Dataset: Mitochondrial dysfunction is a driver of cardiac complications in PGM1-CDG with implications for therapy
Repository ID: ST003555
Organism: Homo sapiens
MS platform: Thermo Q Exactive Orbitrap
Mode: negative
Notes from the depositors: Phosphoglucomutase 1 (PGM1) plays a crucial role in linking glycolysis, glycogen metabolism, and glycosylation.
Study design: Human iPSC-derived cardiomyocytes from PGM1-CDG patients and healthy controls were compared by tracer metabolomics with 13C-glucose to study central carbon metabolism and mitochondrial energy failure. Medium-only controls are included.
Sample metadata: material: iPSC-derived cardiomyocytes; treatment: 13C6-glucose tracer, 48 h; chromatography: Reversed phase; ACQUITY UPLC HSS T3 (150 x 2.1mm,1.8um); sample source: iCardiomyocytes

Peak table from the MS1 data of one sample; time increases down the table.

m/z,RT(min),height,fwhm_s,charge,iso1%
442.292,30.25,6.9e5,9,-,-
493.329,30.25,6.0e5,12,1,32
441.370,30.26,8.1e5,14,-,-
299.259,30.27,1.4e6,16,-,-
487.355,30.27,5.7e5,27,-,-
394.315,30.27,5.3e5,12,-,-
382.271,30.27,5.0e5,9,-,-
238.343,30.28,2.8e6,6,-,-
284.223,30.29,6.1e6,10,1,18
319.227,30.29,1.4e6,13,1,20
213.186,30.29,9.5e5,23,-,-
384.254,30.29,4.9e5,12,-,-
130.944,30.30,1.1e7,23,-,-
345.194,30.30,6.8e5,10,-,-
431.313,30.31,1.4e6,13,1,27
351.253,30.31,6.8e5,9,-,-
406.296,30.32,5.9e5,16,-,-
416.302,30.33,2.0e6,20,1,24
114.093,30.34,2.4e6,20,-,-
196.171,30.35,2.1e6,16,1,15
368.328,30.35,2.1e6,11,1,21
428.350,30.36,4.1e6,11,1,24
332.270,30.37,8.4e5,40,-,-
481.402,30.37,6.3e5,16,1,31
426.370,30.37,5.4e5,36,-,-
408.359,30.38,6.0e5,12,1,28
354.264,30.39,6.0e6,12,1,23
468.381,30.39,7.1e5,10,1,28
686.540,30.40,4.5e5,12,1,45
397.307,30.41,1.2e6,21,1,24
417.333,30.41,1.2e6,14,1,26
381.275,30.41,5.6e5,13,-,-
415.354,30.42,1.3e6,26,1,26
564.476,30.42,4.4e5,11,1,31
391.274,30.43,1.2e6,23,-,-
434.303,30.45,6.6e5,17,-,-
158.119,30.46,1.3e7,38,1,10
415.318,30.46,1.3e7,23,1,24
304.228,30.46,1.2e6,16,1,25
393.270,30.46,4.5e5,17,-,-
227.213,30.47,7.1e6,13,1,15
427.318,30.47,5.3e6,14,1,23
401.302,30.47,1.3e6,56,-,-
403.273,30.47,9.4e5,13,-,-
486.392,30.47,7.1e5,35,-,-
139.077,30.48,1.3e6,16,-,-
471.381,30.48,5.9e5,24,1,30
496.412,30.50,2.7e6,14,1,28
413.375,30.51,5.0e6,12,1,24
248.202,30.51,2.4e6,10,1,19
512.408,30.51,5.0e5,16,-,-
240.233,30.52,8.2e5,10,-,-
335.270,30.54,1.1e6,12,1,19
425.338,30.54,7.7e5,31,1,30
251.202,30.55,2.9e6,12,1,16
463.318,30.55,1.5e6,13,1,36
272.223,30.55,1.1e6,11,1,19
403.296,30.55,9.1e5,13,1,22
334.238,30.56,4.8e5,14,-,-
340.285,30.58,5.8e5,10,-,-
469.365,30.59,1.6e6,20,1,26
409.343,30.59,7.9e5,20,-,-
501.355,30.60,8.3e5,16,1,34
421.307,30.61,2.4e6,13,1,23
526.460,30.65,1.3e6,19,1,35
486.428,30.65,5.5e5,14,-,-
234.976,30.65,4.6e5,59,-,-
378.337,30.66,4.6e6,7,1,26
255.374,30.66,3.4e6,2,-,-
423.359,30.66,7.3e5,7,1,28
484.384,30.66,6.7e5,18,-,-
213.186,30.66,4.9e5,9,-,-
108.996,30.67,1.4e6,123,-,-
393.294,30.67,4.5e5,4,-,-
172.098,30.67,3.1e6,14,1,10
338.269,30.67,1.0e6,7,1,20
213.074,30.67,4.8e5,37,-,-
424.343,30.68,6.8e5,10,-,-
599.321,30.69,1.2e6,10,1,42
440.366,30.69,6.2e5,9,-,-
123.012,30.69,6.0e5,68,-,-
125.097,30.70,5.5e5,14,-,-
499.339,30.72,8.7e5,6,-,-
489.278,30.73,1.6e6,10,1,34
130.944,30.74,1.3e7,7,-,-
401.338,30.74,1.1e6,8,1,28
324.254,30.74,6.2e5,6,-,-
251.352,30.75,1.2e7,3,-,-
250.346,30.76,3.3e6,3,-,-
156.013,30.76,3.1e6,534,-,-
483.381,30.76,2.3e6,14,-,-
369.275,30.76,1.9e6,11,-,-
403.318,30.76,7.9e5,44,-,-
356.299,30.76,6.5e5,24,-,-
554.455,30.76,4.9e5,13,-,-
336.374,30.77,4.4e6,17,-,-
596.697,30.77,6.5e5,10,-,-
694.695,30.77,6.4e5,8,-,-
468.381,30.77,6.0e5,13,-,-
682.768,30.77,4.6e5,11,-,-
428.394,30.78,4.8e6,12,1,17
254.477,30.78,1.7e6,7,-,-
678.737,30.78,1.6e6,6,1,50
530.726,30.78,1.3e6,14,-,-
530.370,30.78,1.0e6,11,-,-
725.726,30.78,8.9e5,8,-,-
677.730,30.78,5.1e5,6,-,-
165.041,30.78,5.1e5,7,-,-
215.074,30.78,4.8e5,280,-,-
633.716,30.79,4.5e6,10,1,46
601.665,30.79,2.0e6,15,-,-
432.385,30.79,1.2e6,12,-,-
223.028,30.79,9.1e5,7,-,-
578.533,30.79,8.3e5,13,-,-
773.679,30.79,7.0e5,9,-,-
483.539,30.79,6.1e5,6,-,-
778.707,30.79,5.9e5,14,-,-
467.454,30.79,5.6e5,13,-,-
378.390,30.79,5.0e5,11,-,-
593.649,30.79,4.9e5,10,-,-
586.646,30.80,1.4e7,15,1,37
313.385,30.80,8.8e6,11,-,-
287.368,30.80,2.8e6,13,-,-
364.374,30.80,2.4e6,14,1,11
610.675,30.80,2.3e6,9,1,31
255.381,30.80,1.8e6,13,-,-
759.664,30.80,1.4e6,13,1,61
599.656,30.80,1.4e6,15,-,-
414.314,30.80,1.2e6,13,-,-
584.634,30.80,1.1e6,15,-,-
290.347,30.80,9.4e5,10,-,-
609.669,30.80,6.9e5,7,-,-
873.748,30.80,4.9e5,9,-,-
506.731,30.81,8.8e6,8,-,-
300.376,30.81,5.0e6,12,1,19
505.725,30.81,3.2e6,9,-,-
239.060,30.81,2.5e6,10,-,-
531.732,30.81,2.5e6,14,1,36
312.379,30.81,1.7e6,10,-,-
632.710,30.81,1.6e6,7,-,-
299.370,30.81,1.6e6,12,-,-
412.491,30.81,1.4e6,15,-,-
335.367,30.81,1.3e6,17,-,-
255.556,30.81,9.9e5,5,-,-
253.821,30.81,9.5e5,10,-,-
893.649,30.81,9.0e5,9,-,-
254.923,30.81,7.8e5,5,-,-
663.737,30.81,5.3e5,7,-,-
147.030,30.81,4.6e5,7,-,-
631.703,30.81,4.4e5,6,-,-
250.346,30.82,1.0e7,6,-,-
413.497,30.82,5.0e6,14,1,25
249.340,30.82,3.2e6,10,1,21
257.378,30.82,2.5e6,11,-,-
504.718,30.82,1.2e6,6,-,-
337.377,30.82,9.5e5,16,-,-
701.735,30.82,7.8e5,15,1,62
286.362,30.82,7.6e5,11,-,-
612.691,30.82,7.0e5,6,-,-
576.648,30.82,6.8e5,6,-,-
380.280,30.82,6.5e5,8,-,-
349.352,30.82,5.1e5,13,-,-
247.327,30.82,4.9e5,5,-,-
529.719,30.82,4.6e5,13,-,-
413.375,30.83,6.7e6,9,1,27
600.662,30.83,4.6e6,15,-,-
585.640,30.83,4.6e6,15,-,-
382.296,30.83,2.2e6,13,1,29
577.654,30.83,2.0e6,7,1,36
248.333,30.83,1.2e6,11,-,-
664.722,30.83,8.8e5,13,-,-
150.056,30.83,4.8e5,5,-,-
254.329,30.84,1.6e6,9,-,-
254.350,30.84,1.3e6,5,-,-
381.259,30.84,6.4e5,7,-,-
286.238,30.84,6.2e5,9,-,-
288.372,30.84,5.6e5,8,-,-
191.020,30.84,4.9e5,16,-,-
228.124,30.84,4.8e5,9,-,-
311.373,30.84,4.7e5,5,-,-
253.471,30.84,4.6e5,8,-,-
254.336,30.85,8.8e5,7,-,-
253.352,30.85,7.8e5,9,-,-
745.648,30.85,6.7e5,13,-,-
254.395,30.85,6.3e5,7,-,-
346.238,30.85,5.8e5,3,-,-
253.344,30.85,5.2e5,11,-,-
130.944,30.86,1.5e7,10,-,-
100.934,30.86,6.5e6,156,-,-
700.732,30.86,1.6e6,15,-,-
240.233,30.86,7.8e5,9,-,-
254.405,30.86,7.4e5,8,-,-
699.725,30.86,5.1e5,16,-,-
254.420,30.86,4.6e5,7,-,-
253.258,30.86,4.5e5,10,-,-
602.668,30.86,4.4e5,12,-,-
662.706,30.86,8.0e5,6,-,-
363.367,30.86,7.2e5,14,-,-
648.727,30.86,6.7e5,9,-,-
443.304,30.86,4.9e5,8,-,-
87.009,30.87,2.1e6,7,-,-
521.591,30.87,5.5e5,15,-,-
350.358,30.88,1.3e6,15,-,-
698.295,30.88,9.1e5,5,-,-
376.321,30.88,8.9e5,12,-,-
482.580,30.88,6.4e5,9,1,40
227.202,30.89,6.8e6,5,1,17
253.194,30.89,6.7e5,8,-,-
252.351,30.89,5.9e5,5,-,-
658.685,30.89,5.1e5,10,-,-
442.365,30.89,4.4e5,13,-,-
367.285,30.90,6.9e5,13,-,-
254.924,30.90,6.8e5,6,-,-
254.378,30.92,1.0e7,3,1,4
254.381,30.92,3.5e6,14,1,10
253.372,30.92,3.4e6,5,-,-
353.269,30.92,1.6e6,7,1,22
253.374,30.92,1.1e6,10,-,-
650.519,30.92,7.6e5,8,1,52
509.770,30.92,6.5e5,5,-,-
318.243,30.93,1.1e7,8,1,24
573.623,30.93,5.9e5,5,-,-
253.376,30.93,5.6e5,5,-,-
572.437,30.93,4.8e5,209,-,-
367.244,30.94,1.4e6,182,-,-
301.217,30.94,1.2e6,8,1,24
253.821,30.94,5.9e5,3,-,-
152.035,30.94,4.9e5,416,-,-
455.422,30.95,7.6e5,5,-,-
819.516,30.95,5.0e5,29,-,-
332.270,30.96,8.6e5,14,-,-
227.202,30.97,6.1e6,8,-,-
116.921,30.97,2.9e6,255,1,7
643.675,30.97,1.1e6,5,1,44
455.349,30.98,8.1e5,15,1,30
448.318,30.99,2.9e6,12,1,28
388.296,30.99,2.2e6,11,1,26
424.273,30.99,4.8e5,10,-,-
277.217,31.01,5.1e5,10,-,-
469.402,31.01,4.9e5,11,-,-
481.332,31.01,4.8e5,17,-,-
414.286,31.03,5.5e5,9,-,-
397.307,31.04,1.6e6,12,1,30
339.301,31.06,2.5e6,10,1,19
299.259,31.07,5.5e5,24,-,-
130.944,31.08,1.2e7,5,-,-
323.153,31.08,1.1e6,16,-,-
394.344,31.08,6.6e5,9,1,25
454.365,31.08,6.3e5,9,1,28
384.178,31.08,4.7e5,17,-,-
378.337,31.09,8.0e6,10,1,25
415.318,31.09,5.4e6,10,1,21
424.343,31.09,1.2e6,10,1,27
355.296,31.10,4.1e6,13,1,21
414.314,31.10,1.5e6,14,-,-
415.354,31.10,8.1e5,13,-,-
443.349,31.10,6.2e5,59,1,30
481.402,31.12,1.2e6,10,1,27
383.174,31.13,4.0e6,22,-,-
125.097,31.15,6.0e5,10,-,-
806.734,31.15,4.7e5,7,1,61
509.395,31.16,5.1e5,10,-,-
254.249,31.17,3.7e6,10,1,17
759.664,31.17,1.6e6,10,1,50
578.491,31.18,7.4e5,16,-,-
773.679,31.18,6.6e5,11,1,51
130.944,31.19,1.3e7,5,1,1
87.009,31.19,2.8e6,18,-,-
314.270,31.19,9.8e5,8,1,18
253.217,31.20,8.3e6,12,1,17
110.976,31.22,1.4e6,196,-,-
439.318,31.22,1.4e6,13,1,27
130.944,31.24,1.2e7,2,-,-
87.009,31.24,2.7e6,6,-,-
447.344,31.25,7.9e5,13,1,23
454.354,31.25,6.8e5,14,1,31
556.387,31.27,1.6e6,13,1,33
411.323,31.27,7.9e5,14,1,26
269.260,31.31,4.8e5,16,-,-
455.386,31.32,1.0e7,12,1,29
341.280,31.32,6.5e5,12,1,27
87.009,31.33,2.4e6,3,-,-
395.364,31.33,1.5e6,19,1,30
431.341,31.33,1.0e6,9,1,24
220.207,31.33,6.5e5,12,-,-
532.390,31.33,4.7e5,13,-,-
238.218,31.34,7.6e5,14,1,20
387.322,31.35,5.9e6,15,1,21
327.232,31.35,7.8e5,9,1,28
556.434,31.35,6.7e5,16,-,-
485.360,31.35,5.7e5,39,1,29
270.399,31.36,1.9e6,10,1,19
130.944,31.37,1.1e7,13,-,-
267.244,31.37,1.8e6,19,-,-
269.393,31.37,6.0e5,11,-,-
327.301,31.38,6.5e5,13,1,20
433.321,31.38,5.3e5,20,-,-
394.352,31.42,7.5e5,18,-,-
170.119,31.43,2.7e6,17,-,-
212.070,31.43,4.8e5,12,-,-
475.355,31.43,4.7e5,11,1,32
467.350,31.44,9.8e5,32,-,-
196.171,31.45,6.3e5,23,-,-
407.328,31.46,9.2e5,22,1,28
462.334,31.47,6.7e6,9,1,26
241.217,31.47,4.6e6,12,1,16
402.312,31.47,4.3e6,9,1,26
469.438,31.47,5.9e5,9,1,36
438.290,31.47,4.9e5,9,-,-
386.291,31.48,1.3e6,16,-,-
326.270,31.49,1.9e6,18,1,20
369.275,31.49,1.4e6,12,1,20
518.371,31.49,4.8e5,14,-,-
425.338,31.51,1.1e6,14,1,26
498.355,31.51,4.7e5,10,1,31
303.233,31.53,2.6e6,11,1,20
337.286,31.55,2.7e6,20,1,22
457.365,31.55,2.6e6,36,1,28
130.944,31.56,9.2e6,7,-,-
335.270,31.56,1.6e6,10,-,-
510.428,31.56,4.9e5,16,-,-
283.239,31.58,1.2e6,12,1,20
409.343,31.58,6.0e5,16,1,33
354.312,31.58,5.5e5,12,-,-
469.365,31.59,2.2e6,13,1,31
481.402,31.60,1.7e6,10,1,24
414.334,31.60,1.2e6,11,1,28
115.921,31.60,1.5e7,2,-,-
484.376,31.60,5.7e5,11,-,-
279.233,31.62,1.4e7,12,1,18
611.508,31.62,5.3e5,9,1,40
114.093,31.65,1.7e6,196,-,-
471.381,31.67,5.3e5,19,1,31
130.944,31.68,1.0e7,8,-,-
393.294,31.69,4.7e5,31,-,-
459.380,31.70,1.0e6,14,1,29
115.921,31.71,1.5e7,5,-,-
413.291,31.71,1.4e6,9,1,25
212.071,31.71,4.6e5,10,-,-
695.312,31.72,1.1e7,9,1,36
346.286,31.72,9.2e5,49,-,-
711.306,31.72,5.4e5,8,1,39
75.009,31.74,1.4e6,31,-,-
447.344,31.77,5.5e5,13,-,-
254.371,31.78,4.9e6,3,-,-
279.244,31.79,1.1e6,15,1,20
239.060,31.81,2.0e6,11,1,6
313.078,31.81,6.1e5,11,-,-
223.028,31.81,5.0e5,9,-,-
267.233,31.82,6.2e5,14,1,21
354.264,31.82,5.2e5,11,1,23
115.921,31.83,1.6e7,3,-,-
355.296,31.83,4.5e6,10,1,24
441.370,31.85,1.2e6,15,1,31
254.371,31.86,4.7e6,3,-,-
445.321,31.86,5.1e5,6,-,-
130.944,31.87,1.1e7,9,1,1
158.119,31.87,7.8e6,109,1,9
331.267,31.87,7.5e6,172,1,19
108.996,31.87,1.7e6,213,-,-
112.002,31.87,1.6e6,352,-,-
381.348,31.87,1.4e6,12,1,26
123.012,31.87,1.1e6,194,-,-
558.421,31.88,1.0e6,134,-,-
417.325,31.88,5.2e5,6,-,-
487.376,31.89,9.3e5,14,1,30
314.270,31.90,5.1e5,10,-,-
393.285,31.91,7.6e5,182,-,-
254.371,31.92,4.5e6,8,-,-
329.248,31.92,8.3e5,13,1,25
455.422,31.93,6.9e5,16,1,29
130.944,31.94,1.0e7,4,-,-
486.392,31.94,1.0e6,9,1,30
346.286,31.95,1.1e6,28,-,-
426.370,31.95,4.7e5,10,1,28
285.421,31.97,1.2e6,11,-,-
286.427,31.98,3.8e6,10,1,17
583.353,31.98,1.1e6,184,-,-
212.070,31.98,4.6e5,22,-,-
393.348,31.99,3.3e6,9,1,25
453.370,31.99,1.3e6,18,1,27
130.944,32.00,1.0e7,2,-,-
439.318,32.00,2.1e6,10,1,24
328.285,32.00,4.5e5,13,-,-
254.371,32.03,4.0e6,3,-,-
130.944,32.04,1.1e7,5,-,-
473.360,32.04,6.6e5,15,1,28
427.354,32.04,5.2e5,17,1,25
257.239,32.05,9.4e5,4,-,-
212.071,32.06,4.9e5,11,-,-
337.322,32.07,4.7e6,12,1,24
255.225,32.08,8.1e5,7,-,-
397.343,32.09,7.6e5,14,1,31
369.241,32.09,4.6e5,98,-,-
511.474,32.11,2.2e6,7,1,31
601.524,32.11,1.4e6,14,1,43
315.253,32.11,6.5e5,10,1,22
587.509,32.12,4.3e6,13,1,38
254.371,32.12,3.7e6,175,-,-
337.235,32.12,1.1e6,12,-,-
